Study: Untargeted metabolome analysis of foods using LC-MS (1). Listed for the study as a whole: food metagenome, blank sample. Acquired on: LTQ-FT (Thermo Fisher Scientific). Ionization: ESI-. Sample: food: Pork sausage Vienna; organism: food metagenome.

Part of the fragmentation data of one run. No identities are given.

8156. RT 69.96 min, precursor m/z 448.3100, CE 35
251.279 91
306.016 102
386.391 999
391.405 64
402.086 203
404.386 133
405.416 118
409.769 153
412.274 799
419.387 154
430.358 385
431.329 171
433.375 127
434.152 210

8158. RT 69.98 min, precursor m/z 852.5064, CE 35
525.204 25
669.506 43
701.767 63
713.736 26
781.330 38
792.599 61
793.511 999
794.128 21

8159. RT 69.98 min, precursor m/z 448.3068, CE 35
386.274 999
387.809 147
389.293 78
402.379 111
404.387 450
410.189 78
411.441 71
412.192 449
413.157 115
418.222 74
430.247 167
431.090 116
433.151 73
434.384 268

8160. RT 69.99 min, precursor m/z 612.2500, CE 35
283.284 72
327.163 73
345.246 80
371.177 113
374.216 283
418.260 130
522.378 80
567.296 681
568.310 288
582.812 64
583.431 89
584.308 101
593.393 999
594.313 355

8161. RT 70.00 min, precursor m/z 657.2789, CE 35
599.415 999
613.391 31
639.145 72

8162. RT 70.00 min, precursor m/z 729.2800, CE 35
209.847 23
357.141 28
399.295 28
514.316 62
557.148 42
600.904 29
626.211 24
670.343 29
670.992 46
683.305 999
691.289 30
693.398 40
697.622 40
719.334 152

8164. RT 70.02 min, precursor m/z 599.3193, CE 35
223.049 26
240.984 266
283.278 999
315.070 350
419.280 334

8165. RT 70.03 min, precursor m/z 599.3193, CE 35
223.007 44
241.135 268
242.099 112
243.119 33
283.328 586
284.294 999
315.096 387
316.199 161
317.113 27
333.156 23
419.325 170
420.342 485
421.206 64

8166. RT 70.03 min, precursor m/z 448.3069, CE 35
164.860 75
259.317 72
287.338 122
363.160 142
386.436 999
392.255 97
404.210 145
405.387 99
412.112 613
413.175 97
429.477 260
430.245 327
433.178 389
434.283 308

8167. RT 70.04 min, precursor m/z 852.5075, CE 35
588.182 26
701.580 72
713.620 29
781.494 58
792.701 98
793.496 999

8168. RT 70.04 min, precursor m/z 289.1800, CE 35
271.201 999
273.185 35

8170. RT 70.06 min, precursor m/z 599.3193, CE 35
223.024 39
240.995 315
283.335 999
315.145 314
419.270 408
